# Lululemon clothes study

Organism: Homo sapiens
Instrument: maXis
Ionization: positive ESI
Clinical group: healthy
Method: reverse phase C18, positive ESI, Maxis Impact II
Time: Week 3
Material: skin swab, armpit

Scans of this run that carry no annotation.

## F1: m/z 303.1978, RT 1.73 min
strong (>30%): 113.0606
medium (5-30%): 130.0855 158.0896 175.1148 177.0589 180.1382 185.0762 200.1107 201.0951 202.0886 204.1396 208.0678 226.1512 237.1623 240.1002 248.0366 250.1676 268.1650

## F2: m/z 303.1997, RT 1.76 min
strong (>30%): 113.0595 158.0946 303.2030
medium (5-30%): 111.1152 114.0586 114.0735 130.0856 143.1113 170.0856 184.0752 210.1528 215.0222 225.1623 226.1427 241.0857 263.0808 284.1227 285.1927

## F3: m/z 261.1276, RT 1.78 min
strong (>30%): 261.1287
medium (5-30%): 113.0611 123.0835 165.0919 200.0966 225.1010 225.1523 226.1422 235.0722 238.0709 243.1975 244.0590
weak (<5%): 114.0564 133.0665 147.0788 207.1266 225.1120 227.1646

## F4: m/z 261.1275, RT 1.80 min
strong (>30%): 261.1278
medium (5-30%): 104.0518 109.0653 113.0590 125.0786 155.0774 172.0572 185.0653 188.0656 193.0606 204.0854 207.1667 209.1521 217.0798 225.0773 227.1652 243.0965 243.1596

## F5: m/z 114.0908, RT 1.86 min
strong (>30%): 114.0910
medium (5-30%): 95.0902

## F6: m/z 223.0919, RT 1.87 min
strong (>30%): 223.0910
medium (5-30%): 109.0675 120.0806 129.9902 142.0959 165.0511 177.9798 182.9853 189.1351 195.0916 196.0162 202.0679 203.0287 207.1039
weak (<5%): 171.0011 177.0776

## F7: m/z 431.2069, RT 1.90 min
strong (>30%): 257.1477 258.1529 275.1581 329.1106
medium (5-30%): 111.0802 129.0638 130.0481 147.0770 181.0507 183.0454 201.0545 219.0681 221.0400 243.0635 251.0723 268.0994 327.1488 373.1014

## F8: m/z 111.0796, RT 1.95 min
strong (>30%): 111.0800
medium (5-30%): 111.0418 111.1006

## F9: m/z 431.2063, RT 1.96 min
strong (>30%): 257.1494
medium (5-30%): 101.0818 111.0803 134.0172 147.0753 183.0420 201.0528 203.0309 258.1530 268.1018 269.0798 275.1599 276.1615 286.1082 298.1454 329.1136 373.1091 415.1111

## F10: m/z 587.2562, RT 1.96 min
strong (>30%): 313.1155
medium (5-30%): 169.1003 173.1302 222.1533 227.0269 266.0677 275.0989 280.1292 298.1420 310.1378 311.1517 311.1763 312.1572 313.0586 314.1151 331.1201 501.1901 587.2590

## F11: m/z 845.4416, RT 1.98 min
strong (>30%): 297.1412
medium (5-30%): 257.1483 275.1581 276.1648 298.1437 501.1837 571.2932 587.2610 588.2605
weak (<5%): 183.0434 459.1727 572.2930

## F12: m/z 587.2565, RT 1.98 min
strong (>30%): 313.1159 314.1186 587.2538
medium (5-30%): 225.0448 235.1183 252.0962 257.1520 262.1032 291.0902 297.1421 309.1285 310.1324 311.1235 311.1667 312.1423 315.1117 315.1585 373.0966

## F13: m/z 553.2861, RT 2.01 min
strong (>30%): 257.1483 275.1599 279.1374
medium (5-30%): 111.0795 147.0771 162.0222 163.0203 239.1396 258.1509 262.1116 263.1152 276.1606 277.1661 280.1377 281.1317 297.1404
weak (<5%): 259.1555

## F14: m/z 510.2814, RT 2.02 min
strong (>30%): 257.1487 275.1589
medium (5-30%): 111.0827 116.0259 124.0253 129.0637 147.0795 160.0293 169.0691 232.1049 237.1309 239.1395 257.1839 258.1496 265.1231 276.1572 309.1700 318.6647

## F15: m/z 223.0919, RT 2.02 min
strong (>30%): 223.0939
medium (5-30%): 99.0433 117.0707 121.0997 129.1040 145.0644 146.0639 177.0671 181.0402 186.0041 189.0837 205.0811

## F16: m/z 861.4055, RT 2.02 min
strong (>30%): 183.0459 201.0513 329.1151 451.1996 501.1889 587.1053 587.2582 588.2604
medium (5-30%): 244.9603 250.0829 268.1082 291.0878 313.1183 319.1221 328.1407 459.2642 460.1908 692.8002

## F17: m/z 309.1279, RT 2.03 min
strong (>30%): 309.1303
medium (5-30%): 84.0928 85.0662 101.0511 123.0447 137.0822 139.0666 173.0620 174.0958 175.1511 186.0911 203.0401 219.9976 222.1176 237.0338 300.0706 307.1458 307.1772

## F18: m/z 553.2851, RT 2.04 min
strong (>30%): 162.0199 257.1497 262.1064 275.1578 279.1374
medium (5-30%): 102.0726 111.0795 128.1214 130.0537 234.1388 259.1418 267.1552 276.1640 279.2128 280.1393 281.1321 297.1429 350.1960

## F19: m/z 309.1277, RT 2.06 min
strong (>30%): 309.1295
medium (5-30%): 83.0841 86.0840 93.0446 102.0666 132.0760 140.0380 145.0955 163.0869 183.0957 195.1082 200.0741 213.1660 233.1496 267.1208 273.1861 290.9812 307.1595

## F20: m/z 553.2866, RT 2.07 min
strong (>30%): 162.0232 275.1577 279.1361
medium (5-30%): 257.1552 262.1113 270.1335 276.1631 280.1504 283.1499 343.0977 398.4707 456.1536 486.7817 488.0303 499.6694 504.3635 511.1845 519.2578

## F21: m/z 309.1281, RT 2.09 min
strong (>30%): 309.1316
medium (5-30%): 145.0694 169.0771 185.1688 187.1387 199.1461 208.9540 218.1174 223.0954 231.0718 241.1202 255.1093 265.0975 273.1274 275.1024 281.1369 291.1959 307.1393

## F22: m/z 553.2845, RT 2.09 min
strong (>30%): 162.0217 257.1488 262.1100 275.1588 279.1370
medium (5-30%): 147.0768 159.0938 279.0837 280.1427 293.1240 295.1205 329.0977 335.1805 354.1154 359.1322 482.8714 499.3189 541.2420

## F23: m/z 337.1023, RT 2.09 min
strong (>30%): 139.0503 149.0541 337.1042
medium (5-30%): 115.0905 129.1019 136.0700 162.1273 176.0829 181.0431 197.0970 203.1255 205.0430 212.8264 274.0366 275.0991 301.1630 319.1541 321.1834

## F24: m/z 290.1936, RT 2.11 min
strong (>30%): 290.1959
medium (5-30%): 85.0289 145.0482 161.0613
weak (<5%): 83.0841 86.0323 116.0081 123.0475 137.0582 138.8294 139.0389 151.0371 185.0249 204.1166 226.1598 244.0603 267.9353 270.1107

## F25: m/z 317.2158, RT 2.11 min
strong (>30%): 317.2178
medium (5-30%): 172.1082 189.1360 231.1489 257.1842 282.1787 299.2090
weak (<5%): 126.1003 130.0871 141.1054 155.1297 186.1236 215.1133 265.1604 276.8289 282.1190 300.2077 307.0829

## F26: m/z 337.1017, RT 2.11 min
strong (>30%): 337.0999
medium (5-30%): 139.0501 155.0974 197.1247 201.0642 203.0287 213.0876 223.1754 237.0736 240.1344 246.1023 287.0980 303.1244 304.1238 304.1898 314.1053 320.6728 321.1080

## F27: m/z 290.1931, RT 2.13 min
strong (>30%): 290.1939
medium (5-30%): 85.0305 113.0634 139.0291 151.0690 153.0902 162.0157 166.1379 171.0846 177.0539 185.1036 202.1286 236.0813 248.0841 255.1187 258.1367 270.0554 273.0647

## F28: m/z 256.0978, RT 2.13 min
strong (>30%): 91.0550 105.0686 117.0702 122.0278 135.0802 147.0766 245.0664
medium (5-30%): 76.9642 111.0922 117.0902 118.0751 121.8812 136.0815 163.1100 173.0517 178.0358 237.1075 243.0163

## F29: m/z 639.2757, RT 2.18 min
strong (>30%): 179.0477 293.1518
medium (5-30%): 162.0201 180.0527 181.0429 294.1525
weak (<5%): 97.1014

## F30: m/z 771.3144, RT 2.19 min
strong (>30%): 179.0482 293.1522
medium (5-30%): 162.0216 180.0502 294.1565

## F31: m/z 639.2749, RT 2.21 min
strong (>30%): 162.0210 179.0471 293.1536
medium (5-30%): 88.0238 164.0243 179.0715 180.0553 209.0862 265.1232 276.1303 294.1559 295.1494 323.1956 325.1713 327.1026 341.1495 386.6854 504.0242

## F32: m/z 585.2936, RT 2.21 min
strong (>30%): 179.0473 293.1547
medium (5-30%): 98.1042 162.0218 181.0462 209.1640 241.1427 282.1359 294.1583 295.1510 311.1229 315.1338 323.1097 327.1711 337.1080 426.6526 536.3231 583.5641

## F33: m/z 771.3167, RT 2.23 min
strong (>30%): 179.0307 179.0491 293.1481
medium (5-30%): 144.0159 163.0185 179.1029 179.1349 199.0532 205.0857 279.1268 289.2043 294.1545 295.1497 397.1489 398.1415 567.6781 575.1758 767.6652

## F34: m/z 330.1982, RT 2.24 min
strong (>30%): 149.0602 167.0698 200.1021 330.2002
medium (5-30%): 85.0396 88.1173 113.0627 116.0641 137.0596 158.1080 166.0250 167.1096 168.0454 177.0876 215.1422 229.1285 237.0646 244.1722

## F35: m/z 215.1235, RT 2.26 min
strong (>30%): 86.0650 139.0783 179.1075 197.1275 198.1508 199.0936 215.1254
medium (5-30%): 84.0453 92.0561 95.0881 101.0612 109.0655 130.1233 163.0727 167.0735 181.0890 196.1069 198.1915

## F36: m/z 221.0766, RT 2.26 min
strong (>30%): 221.0753
medium (5-30%): 84.0782 95.0532 121.0581 123.1177 141.0959 154.0600 166.0839 166.9422 179.0228 180.0689 196.9430 202.1218 203.1464 211.9728

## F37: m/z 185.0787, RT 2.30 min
strong (>30%): 153.0569 185.0781
medium (5-30%): 95.0862 109.0634 125.0620 127.0644 141.0818 143.0257 154.0626 161.9675 166.1225 166.9834 167.1029 169.0848

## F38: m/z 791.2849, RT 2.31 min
strong (>30%): 313.1216 452.7791 587.7186
medium (5-30%): 135.0775 179.0537 182.0492 185.0982 237.0339 313.0860 314.1263 347.1530 494.1300 531.1932 532.1832 603.7048 611.3425 691.3965 771.1617

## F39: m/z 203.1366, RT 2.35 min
strong (>30%): 129.1065 203.1353
medium (5-30%): 89.0377 95.0844 142.1199 144.8441 159.1214 161.0793 167.1020 177.1946 184.9629

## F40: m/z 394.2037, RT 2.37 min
strong (>30%): 156.0767 239.1395 394.2055
medium (5-30%): 111.0800 130.0376 130.0525 139.0480 156.0972 157.0733 166.0637 189.1273 220.1134 235.0149 240.1379 266.1234 267.0695 315.1803 375.8566

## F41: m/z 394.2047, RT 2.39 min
strong (>30%): 83.0623 111.0763 149.1025 156.0767 218.0759 220.0448 239.1443 249.0966 394.2082
medium (5-30%): 112.0871 121.0383 157.0817 158.9980 163.0692 165.0537 175.1194 210.0692 299.6739

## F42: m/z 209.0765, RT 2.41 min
strong (>30%): 209.0777
medium (5-30%): 86.0952 95.0493 95.0882 109.1009 110.0703 115.0733 139.0690 149.0511 150.0696 150.0978 159.0760 160.0345 162.1399 165.1255 174.9852 181.0591 193.1177

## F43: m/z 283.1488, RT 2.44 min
strong (>30%): 283.1513
medium (5-30%): 99.0434 116.0732 147.1177 151.0764 166.0917 192.0689 195.0251 205.1142 209.0735 209.1167 217.1683 223.1072 249.1521 262.0743 265.1419 267.1599 277.0413

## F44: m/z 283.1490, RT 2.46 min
strong (>30%): 283.1520
medium (5-30%): 95.0438 99.0256 99.0593 121.0369 123.0448 132.0945 139.1113 167.0736 189.0943 208.0366 209.1112 211.0953 228.0062 233.0496 265.0923 265.1425 268.1866

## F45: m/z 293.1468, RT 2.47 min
strong (>30%): 162.0213 276.1287 293.1469
medium (5-30%): 103.0206 115.1097 116.0164 116.0496 137.0543 144.0085 152.1062 163.0212 199.0673 201.0531 211.0751 217.1067 230.1130 273.0647 284.1399

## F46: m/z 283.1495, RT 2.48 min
strong (>30%): 283.1520
medium (5-30%): 192.0528 199.0761 247.1333 265.1425
weak (<5%): 133.1015 142.9999 157.1083 169.0852 207.1083 209.1185 222.1271 225.1529 237.0774 237.2215 239.1763 259.1253 266.1408

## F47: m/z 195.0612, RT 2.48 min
strong (>30%): 195.0616
medium (5-30%): 107.0845 109.0616 120.0788 135.0847 136.0702 139.0764 140.9639 149.1103 152.1139 153.0561 164.0783 177.0914
weak (<5%): 179.1486

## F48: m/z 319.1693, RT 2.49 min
strong (>30%): 319.1703
medium (5-30%): 85.1023 143.0713 172.1285 183.1018 202.0714 207.0988 232.1208 249.1491 257.1431 263.1722 265.1407 272.0625 283.1550 285.1350 299.0753 300.1129 317.1620

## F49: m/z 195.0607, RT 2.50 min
strong (>30%): 195.0620
medium (5-30%): 85.0489 85.0645 107.0699 120.0808 133.1036 136.0723 139.1255 151.1475 155.0775 156.0689 164.0322 178.9751 179.1457
weak (<5%): 122.0705 139.0386 148.0735 167.0685

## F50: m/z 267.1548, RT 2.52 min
strong (>30%): 267.1555
medium (5-30%): 99.0355 135.9167 145.1006 149.0955 159.0787 165.0745 167.0737 172.0815 173.0855 181.0432 196.0472 200.0999 213.1228 249.1115 249.1456 250.1179 250.1568

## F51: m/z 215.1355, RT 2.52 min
strong (>30%): 155.1067 215.1382
medium (5-30%): 95.0902 99.0514 99.0811 105.0702 109.0989 119.0856 137.0894 154.1214 156.1087 157.0382 173.0544 179.1110 181.1209 199.0955

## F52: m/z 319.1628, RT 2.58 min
strong (>30%): 319.1660
medium (5-30%): 99.0431 124.9894 130.0640 137.0959 144.1015 147.0752 148.0841 176.0637 177.1277 197.1160 201.1966 209.1174 217.0298 226.1001 237.0701 251.1480 260.0962

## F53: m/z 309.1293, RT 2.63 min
strong (>30%): 309.1305
medium (5-30%): 99.0789 111.1152 123.0778 145.1075 152.0152 152.0790 159.0733 162.0282 179.0481 181.0437 197.0883 231.1289 273.0446 275.0556 290.1352 293.1397 307.1809

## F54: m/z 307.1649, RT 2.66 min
strong (>30%): 83.0861 105.0702 108.0779 109.1020 137.0637 162.0259 179.0474 190.0403 196.1002 201.0589 207.1071 228.0876 271.1628 272.1607 282.0459 289.1943 299.1461 305.1521

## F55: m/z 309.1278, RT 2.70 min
strong (>30%): 309.1300
medium (5-30%): 85.0283 97.0672 107.0798 136.0764 151.0416 163.0307 176.1456 193.1600 203.0878 209.1173 211.0974 211.1351 215.1444 247.1306 291.1642 293.1353 307.1494

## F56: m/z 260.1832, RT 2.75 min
strong (>30%): 260.1834
medium (5-30%): 85.0296 85.0450 99.0495 101.0575 103.0931 111.0815 124.0074 130.0696 130.0946 131.0457 135.1212 147.0643 149.0829 167.0706 201.1110 208.1386 225.1146

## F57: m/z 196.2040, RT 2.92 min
strong (>30%): 196.2045
medium (5-30%): 105.0639 114.1266 123.0402 143.0350 154.0871 174.0825 179.0173 179.0679 179.1026

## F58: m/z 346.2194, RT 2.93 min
strong (>30%): 346.2214
medium (5-30%): 143.9871 144.0994 157.1228 163.0780 167.1083 172.2221 177.0936 179.0521 227.1618 232.1203 269.1325 275.1648 283.0564 299.0916 318.1281 327.1817 328.1514

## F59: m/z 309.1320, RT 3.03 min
strong (>30%): 185.1325 290.1789 309.1318
medium (5-30%): 83.0895 95.0841 96.0927 99.0483 110.1098 111.0794 122.0274 123.1138 133.1033 153.0924 164.1083 169.1207 203.1392 223.1336 307.1467

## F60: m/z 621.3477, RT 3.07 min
strong (>30%): 351.1955
medium (5-30%): 162.0226 179.0481 316.1579 333.1846 334.1686 335.1726 352.1980 353.1909
weak (<5%): 95.0860 155.1427 187.1127

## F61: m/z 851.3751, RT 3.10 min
strong (>30%): 271.1652
medium (5-30%): 130.0502 147.0753 253.1521 272.1673
weak (<5%): 125.0956 225.1626 271.1195 579.2599

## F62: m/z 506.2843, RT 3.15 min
strong (>30%): 269.1741 506.2889
medium (5-30%): 85.0315 162.0154 167.1426 171.0998 175.1507 176.0955 185.1482 186.1287 265.1369 272.1302 293.1011 307.1575 363.2564 391.2090 433.2711
weak (<5%): 163.0775

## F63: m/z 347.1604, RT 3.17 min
strong (>30%): 162.0219 169.1202 179.0477 347.1591
medium (5-30%): 83.0513 99.0431 113.0590 116.0428 123.1155 125.0955 177.0312 181.0487 193.0901 209.0858 210.0486 221.1121 293.0977 313.2023

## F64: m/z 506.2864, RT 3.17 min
strong (>30%): 506.2878
medium (5-30%): 109.1027 131.0480 144.1042 177.0915 181.0515 239.1276 247.1339 265.1394 269.1730 270.1790 282.1820 289.1494 293.1450 355.2055 359.6747 378.1404 503.0355

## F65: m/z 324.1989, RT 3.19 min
strong (>30%): 113.0588 307.1791
medium (5-30%): 127.1093 138.1030 143.0805 155.0702 165.0922 172.0471 185.0791 189.0832 207.1003 247.0437 249.1410 279.1433 295.1339 305.1584 306.1241 308.1765

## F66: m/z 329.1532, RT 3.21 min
strong (>30%): 211.0709 293.1052 311.1242 327.1394 329.1545
medium (5-30%): 95.0882 109.0738 133.0506 143.0948 149.0594 161.1322 162.0182 213.0819 247.1752 285.0301 293.2484 299.0677 313.1396

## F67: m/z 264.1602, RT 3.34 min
strong (>30%): 84.0873 101.0551 104.9986 109.1008 113.0553 129.0542 143.1542 149.0903 157.0130 157.0878 185.0872 189.1269 189.1652 193.0829 193.1161 203.1422 231.1319 264.1606

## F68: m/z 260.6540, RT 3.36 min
strong (>30%): 76.0408 162.0210 187.1305
medium (5-30%): 78.0439 85.0240 87.0287 97.0123 115.0559 116.0182 127.0730 144.0123 183.1251 207.1407 225.1435 227.1095 227.1823 240.0937 243.1566

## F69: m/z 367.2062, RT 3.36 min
strong (>30%): 251.1239 367.2083
medium (5-30%): 109.0693 137.0959 153.0922 168.0862 184.0731 189.0882 233.1431 250.1358 265.1465 286.1533 293.1345 309.1667 349.2079 350.2069 353.1553 365.1848

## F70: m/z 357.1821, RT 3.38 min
strong (>30%): 85.0339 93.0705 103.0748 105.0680 107.0860 109.0610 127.0745 133.0989 134.1033 135.1152 145.0137 148.1078 151.1126 153.0971 161.1329 179.1405 310.1433 355.1602

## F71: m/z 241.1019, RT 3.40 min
strong (>30%): 241.1019
medium (5-30%): 93.0694 95.0374 109.1047 119.0873 137.0982 145.0977 153.0947 164.0826 168.0810 181.0505 181.1189 199.0217 205.1235 206.1131 208.1336 223.1328 225.1518

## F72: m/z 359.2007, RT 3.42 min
strong (>30%): 359.2047
medium (5-30%): 93.0715 99.0432 114.0607 137.1357 163.0767 171.1495 175.0651 184.0779 186.1697 199.1569 211.1326 247.1686 257.1613 285.1541 323.2310 342.1908 353.2344

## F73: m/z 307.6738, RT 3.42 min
strong (>30%): 85.0300 145.0600 162.0215 179.0484
medium (5-30%): 81.0760 87.0289 95.0887 105.0700 116.0183 121.1015 180.1168 181.0446 181.1231 258.1715 286.1981 291.1462 299.6815 307.6728

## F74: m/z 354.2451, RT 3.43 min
strong (>30%): 103.0772 193.1210 194.1234 211.1303 352.2136
medium (5-30%): 89.0525 119.0853 129.0632 133.0849 167.0862 197.0686 207.1498 209.1436 215.0747 240.1712 277.0905 302.0814 309.2047
